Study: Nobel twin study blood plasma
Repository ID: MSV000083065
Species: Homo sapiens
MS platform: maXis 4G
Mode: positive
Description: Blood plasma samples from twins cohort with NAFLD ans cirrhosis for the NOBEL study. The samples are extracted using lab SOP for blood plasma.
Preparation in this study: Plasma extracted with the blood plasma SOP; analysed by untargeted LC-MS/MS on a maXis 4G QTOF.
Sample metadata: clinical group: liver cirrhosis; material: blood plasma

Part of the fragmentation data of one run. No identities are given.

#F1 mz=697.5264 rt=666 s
strong (>30%): 697.5280 514.4630
medium (5-30%): 184.0726 146.9831 516.4703 515.4660 638.4606 638.4321 178.1216 474.4816
weak (<5%): 639.4487 464.2641 328.9243 520.5588 121.1002 168.0209 320.0244 683.5366

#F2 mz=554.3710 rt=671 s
strong (>30%): 554.3721
medium (5-30%): 337.2123 111.1138 125.1329 166.0942 551.6368 139.0052 543.8868 488.9597 552.6587 188.0989 391.8992 515.4797 527.9959 541.0032 123.1162 550.6124 551.2831

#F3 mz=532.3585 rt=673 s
strong (>30%): 532.3591
medium (5-30%): 161.1407 529.4064 330.1603 136.9968 184.0726 331.1531 527.2832 113.1304 250.0765 489.9986 80.0539 376.1707 479.2262 319.1929 395.2269 530.3490 110.1018

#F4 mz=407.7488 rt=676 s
strong (>30%): 337.1683 184.0713 338.1755 86.0955 334.1721 339.1635
medium (5-30%): 170.9954 189.0030 124.9979 335.1563 367.1952 407.7497 203.0220 190.9991 163.0164 185.0081 166.0628 183.0004

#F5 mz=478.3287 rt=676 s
strong (>30%): 478.3324 163.0166
medium (5-30%): 144.0811 415.2076 133.9924 247.1528 210.9379 204.9361 177.1070 461.3870 200.1266 341.3388 419.2591 214.9314 461.4470 133.0678 135.0866 236.2341

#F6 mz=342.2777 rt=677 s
strong (>30%): 184.0749 262.2558
medium (5-30%): 125.0006 86.0972 263.2540 264.2565
weak (<5%): 342.2785 129.1126 269.2368 256.2557 134.0915 147.0764 185.0793 181.1203 163.9823 81.0671 128.9235 184.0395

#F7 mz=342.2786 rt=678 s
strong (>30%): 184.0736 262.2540
medium (5-30%): 263.2562 124.9989 86.0959 256.2648 156.9529 264.2715 239.2370 126.9997 105.0715 85.0999 95.0893 203.1831 86.0803 131.0885 155.0152 170.0183

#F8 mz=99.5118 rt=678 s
strong (>30%): 97.0085 88.0028
medium (5-30%): 98.0066 86.9762 97.8573 89.0050 78.9979
weak (<5%): 85.0696

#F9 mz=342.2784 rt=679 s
strong (>30%): 184.0725 262.2525
medium (5-30%): 263.2539 340.1682 125.0000 191.1832 133.0963 85.1020 264.2652 300.8772 123.0995 240.2418 111.1099 257.2564 236.1043
weak (<5%): 83.0858 123.1158 183.9336

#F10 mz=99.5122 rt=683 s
strong (>30%): 88.0045 97.0084
medium (5-30%): 98.0067 78.9979 76.9276

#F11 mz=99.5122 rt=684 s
strong (>30%): 88.0042 97.0095
medium (5-30%): 93.0005 79.0004

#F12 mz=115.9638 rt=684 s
strong (>30%): 115.9647
medium (5-30%): 92.9459

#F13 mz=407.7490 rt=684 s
strong (>30%): 337.1682 184.0735 339.1631 338.1717 163.0158 407.7451
medium (5-30%): 86.0975 125.0009 334.1732 340.1668 159.0123 181.0520 185.0104 258.0085 95.0854 188.9982 405.2559 199.0063

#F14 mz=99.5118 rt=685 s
strong (>30%): 88.0044 97.0086 78.9989
medium (5-30%): 98.0071

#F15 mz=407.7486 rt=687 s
strong (>30%): 337.1678 184.0722
medium (5-30%): 339.1638 163.0170 174.9884 262.2522 338.1747 189.0058 335.1469 157.0155 229.0380 183.0231 199.0188 86.0949 334.1671 102.0873 190.9967 175.9975

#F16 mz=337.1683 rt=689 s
strong (>30%): 184.0715 256.2640 174.9947 236.2513 125.1295 129.1095 135.1155 321.3167 187.0055 225.0483 240.2416
medium (5-30%): 228.9958 109.1024 146.1499 185.1527 111.0779 142.1253 125.0951

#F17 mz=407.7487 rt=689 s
strong (>30%): 337.1681 184.0730 86.0958 339.1597 338.1673 163.0156 185.0133
medium (5-30%): 407.7506 334.1704 166.9952 184.9872 165.0220 227.0373 199.0056 174.9944 203.0034 156.9791 398.3306

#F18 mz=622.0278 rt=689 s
strong (>30%): 622.0286
medium (5-30%): 619.4949 620.4955 227.9251 477.9986 339.2494 539.9990
weak (<5%): 416.9615 393.9720 247.9274 212.9135 415.2521 602.3247 131.0849 553.6232 164.9629 210.9206 331.9495

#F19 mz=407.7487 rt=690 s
strong (>30%): 337.1699 184.0735 339.1665 163.0150 338.1728 407.7504 86.0953
medium (5-30%): 124.9994 334.1720 166.0661 185.0134 191.0016 184.9876 221.0099 225.0501 264.2749 274.1039 367.1996

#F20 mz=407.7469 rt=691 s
strong (>30%): 337.1701 339.1641 86.0952 184.0698 241.0493 124.9992 163.0156 338.1752 407.7523
medium (5-30%): 227.0345 171.0089 225.0425 174.9908 109.1038 239.0594 255.0787 142.9996 159.0035

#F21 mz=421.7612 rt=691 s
strong (>30%): 86.0955 337.1693 184.0745 339.1734 163.0156 189.0006 170.9957 334.1717 198.9983
medium (5-30%): 174.9941 203.0204 181.0252 167.0178 185.0070 195.0674 199.0263 188.0448 95.0843

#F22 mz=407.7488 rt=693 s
strong (>30%): 337.1661 184.0723 86.0966
medium (5-30%): 189.0042 338.1707 239.0592 339.1640 185.0138 140.9825 125.0006 199.0004 226.0492 163.0159 272.9912 352.1830 185.0518 249.1154 174.9876

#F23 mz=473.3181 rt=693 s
strong (>30%): 361.1928 473.3204 305.1301 249.0695 306.1380 417.2519
medium (5-30%): 418.2539 362.1987 419.2527 457.4100 439.2834 272.0444 201.0247 245.1482 471.3631 81.0709 172.1650 234.0502

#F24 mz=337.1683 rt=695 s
strong (>30%): 337.1694
medium (5-30%): 147.0339 189.1314 261.0328 124.9983 284.2907 184.0434 193.7800 273.0919 123.1174 167.1613 157.0162 159.0123 141.0326 148.9990 195.0300 227.0436 130.0243

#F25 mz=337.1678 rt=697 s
strong (>30%): 184.0740 284.2922 337.1661
medium (5-30%): 251.2576 282.2964 142.9798 329.8810 189.1134 86.0982 259.1075 335.2533 136.1208 174.9916 186.0738 123.1167 169.1826 184.0497 201.0083

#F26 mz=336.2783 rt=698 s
strong (>30%): 184.0734 250.2542
medium (5-30%): 251.2568 167.9974 125.0319 336.2762 209.0082 83.0882 178.0622 293.2458 267.0863 175.1257 95.0869 222.0886 166.1142 140.8402 155.0146 124.9988

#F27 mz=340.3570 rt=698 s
strong (>30%): 340.3559 338.3435
medium (5-30%): 184.0735 284.2901 97.1041 125.1378 184.1210 178.0264 197.0089 257.0754
weak (<5%): 220.1657 296.3202 285.2758 143.9792 327.2543 338.1703 189.0063 279.9774

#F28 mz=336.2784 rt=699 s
strong (>30%): 184.0736 250.2558
medium (5-30%): 336.2768 124.9973 293.2462 184.0499 251.2632 114.9656 185.0770 135.9835 113.0519 281.1021 334.1488 130.9970 237.2553 254.2527 237.2075 300.9032

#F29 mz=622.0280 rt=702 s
strong (>30%): 622.0278 619.4912
medium (5-30%): 620.5013 339.2495 540.0017 619.4083
weak (<5%): 457.9852 229.9227 227.9228 282.9943 620.3843 386.9494 496.4637 336.9450 393.9861 290.9132 186.9631 575.8188

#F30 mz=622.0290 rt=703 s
strong (>30%): 622.0288 619.4890 620.4970
medium (5-30%): 339.2533 246.9238 125.9927 540.0062 415.9738 331.9510 225.9306 228.9105 619.3596 119.0839 337.2276
weak (<5%): 287.9461 393.9596 106.1013 340.2765

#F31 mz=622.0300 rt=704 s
strong (>30%): 622.0307 619.4920
medium (5-30%): 620.4933 339.2491 540.0118 184.0736 331.9525 353.9658 309.9543 620.3624 289.9414 311.0011 371.9685 227.9151
weak (<5%): 349.9589 601.5204 205.1703 558.0165

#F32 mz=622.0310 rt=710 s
strong (>30%): 622.0292
medium (5-30%): 619.4792 339.2467 540.0069 309.9488 393.9680 620.5021 289.9428 245.9418 270.9179 269.9355 246.9225 413.9729 218.0565 252.9269 99.1187 406.2162 100.0478

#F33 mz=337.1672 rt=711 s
strong (>30%): 184.0740 250.2625 335.3148 186.9786 229.0846 83.0848 105.8982 202.1429 157.1039 169.0842 170.9948 321.0232 335.1783 205.0317 217.0248 251.2448
medium (5-30%): 229.0338 156.1375

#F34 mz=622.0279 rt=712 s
strong (>30%): 622.0274
medium (5-30%): 619.4982 540.0112 247.9294 620.4992 269.9381 455.9902 191.9575 227.9237 268.9901 339.2575 212.9138 228.9067 229.9231
weak (<5%): 184.0718 272.9177 119.0927 254.9367

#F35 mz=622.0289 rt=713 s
strong (>30%): 622.0248
medium (5-30%): 619.4858 119.0861 540.0105 247.9327 184.0713 227.9232 391.9732 332.9968 225.9299
weak (<5%): 476.0080 620.4832 339.2473 133.1013 192.1927 246.9256 412.7640 210.1391

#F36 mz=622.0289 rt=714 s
strong (>30%): 622.0300
medium (5-30%): 619.4877 540.0022 620.4850 618.4774 339.2470 119.0870 327.9674 265.9418 266.2899 290.9293 179.1237 184.0630 558.0174
weak (<5%): 246.9247 275.1292 456.9898 337.1918

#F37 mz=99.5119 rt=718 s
strong (>30%): 97.0092 88.0006
medium (5-30%): 78.9916 83.9944

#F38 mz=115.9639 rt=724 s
strong (>30%): 115.9643
medium (5-30%): 102.9449

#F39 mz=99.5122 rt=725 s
strong (>30%): 88.0035 97.0092 98.0043
medium (5-30%): 78.9995 89.0079

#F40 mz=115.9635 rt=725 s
strong (>30%): 115.9635
medium (5-30%): 92.9492

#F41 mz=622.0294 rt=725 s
strong (>30%): 622.0287
medium (5-30%): 245.9373 619.4818 540.0113 619.5441 339.2488 620.4940 393.9779 247.9311 455.9920 287.9512
weak (<5%): 477.9886 293.1008 269.9310 270.9198 475.9980 229.9148 186.9690

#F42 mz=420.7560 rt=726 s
strong (>30%): 184.0745 337.1688
medium (5-30%): 86.0946 363.1770 167.0353 335.1571 364.1870 420.7516 163.0174 149.0219 170.9962 174.9907 265.0670 189.0013 125.0013 184.9860 419.2517 295.1196

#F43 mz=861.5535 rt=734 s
strong (>30%): 184.0735 471.2337 527.2993 693.3644 415.1740 163.1107
medium (5-30%): 219.1743 528.3054 637.2996 581.2311 603.5404 731.4140 675.3594 205.1249 416.1732 601.5192 749.4293 619.2869

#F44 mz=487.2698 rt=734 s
strong (>30%): 487.2766 485.3653
medium (5-30%): 259.1711 163.1118 219.1767 485.1956 162.0705 353.0233 147.0780 201.0906 471.3389 479.7582 447.3678 248.0105 284.0470 314.0137 347.1067 217.0232

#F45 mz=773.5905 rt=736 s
strong (>30%): 184.0728
medium (5-30%): 769.5968 185.0764 770.5973 124.9995
weak (<5%): 773.5936 86.0954 771.6064 186.0784

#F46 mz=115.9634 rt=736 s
strong (>30%): 115.9634
medium (5-30%): 92.9466

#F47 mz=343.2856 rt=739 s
strong (>30%): 184.0749 264.2680
medium (5-30%): 343.2845 265.2719 86.0931 124.9987 143.0639 236.2370 87.0976
weak (<5%): 132.9944 185.0708 166.0640 121.0293 264.2175 237.2485 98.1013 250.2698 315.7579

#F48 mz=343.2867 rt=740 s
strong (>30%): 184.0742 264.2694
medium (5-30%): 343.2878 185.0758 265.2770 236.2399 124.9984
weak (<5%): 341.2573 184.0215 229.1024 301.0533 82.0627 98.1031 86.0589 86.0971 224.1672 81.0679 213.1452

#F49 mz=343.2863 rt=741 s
strong (>30%): 184.0731 264.2697
medium (5-30%): 265.2741 343.2843 185.0772
weak (<5%): 86.0974 256.2669 124.9973 109.0988 264.2088 236.2400 149.1419 97.1045 82.0639 133.0870 299.1150 199.0678 239.2324

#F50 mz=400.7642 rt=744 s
strong (>30%): 184.0718 389.2553 390.2558
medium (5-30%): 380.2510 389.7557 390.7610 371.7511 371.2453 380.7474 372.2430 264.2674 293.1475 294.1479 398.3412 387.7582
weak (<5%): 186.0244 278.1008 83.0882

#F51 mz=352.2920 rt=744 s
strong (>30%): 184.0736 264.2686
medium (5-30%): 265.2718 343.2837 185.0765 236.2374 124.9997
weak (<5%): 86.0958 343.7936 256.2669

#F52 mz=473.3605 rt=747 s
strong (>30%): 441.3366 473.3582
medium (5-30%): 442.3379 102.0907 471.3076 280.7624 239.1103 278.1482 184.0715 185.0096 470.3251 471.3553
weak (<5%): 176.0392 282.0012 471.4510 145.0510 173.0587 371.2659

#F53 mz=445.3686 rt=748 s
strong (>30%): 445.3688 165.0883 83.0848 427.3524 109.0994 184.0714 189.0111
medium (5-30%): 124.9975 139.0764 179.0711 111.1141 166.0952 175.1182 302.2863 359.0397 194.0825 152.0826 126.0979

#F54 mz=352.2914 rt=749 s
strong (>30%): 184.0733 264.2692
medium (5-30%): 236.2380 265.2745 343.2867 124.9994 256.2678 86.0959 185.0783
weak (<5%): 343.7875 85.1012 257.2706 322.2630 224.1690 83.0863

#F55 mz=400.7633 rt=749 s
strong (>30%): 184.0727 389.2582 389.7538 390.2589
medium (5-30%): 380.2534 390.7524 371.2438 380.7518 381.7494 387.7546 124.9972 371.7496 182.0066 294.1525 381.2527 372.2531 85.0975 295.1669

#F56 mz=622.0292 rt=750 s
strong (>30%): 622.0306
medium (5-30%): 540.0023 243.9396 413.9742 558.0217 212.9211 331.9417 290.9257
weak (<5%): 293.2181 274.9409 541.0155 254.1558 349.9698 247.9072 494.2410 289.9511 477.9924 259.9147

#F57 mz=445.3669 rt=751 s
strong (>30%): 445.3655 184.0721 165.0920
medium (5-30%): 137.0600 151.0748 142.9832 165.0569 121.1060 399.3704 428.3609 357.1924 434.2346 443.8338 205.1257 249.0517 124.9973 144.0063 183.9609

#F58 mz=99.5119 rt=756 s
strong (>30%): 88.0040
medium (5-30%): 97.0102 89.0020 98.0020

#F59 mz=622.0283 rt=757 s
strong (>30%): 622.0251
medium (5-30%): 540.0038 476.0005 619.4927 254.9276 289.9434 393.9690 620.4435 164.9550
weak (<5%): 248.9242 163.0740 477.9926 155.1075 408.7375 151.0757 351.9600 602.4142 415.9663

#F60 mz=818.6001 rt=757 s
strong (>30%): 184.0734
medium (5-30%): 816.5891 185.0772 814.6205 146.9818 633.5198 818.5961 124.9999 757.5161 815.6254
weak (<5%): 86.0959 186.0791 815.6750 634.5222 758.5058 97.1001
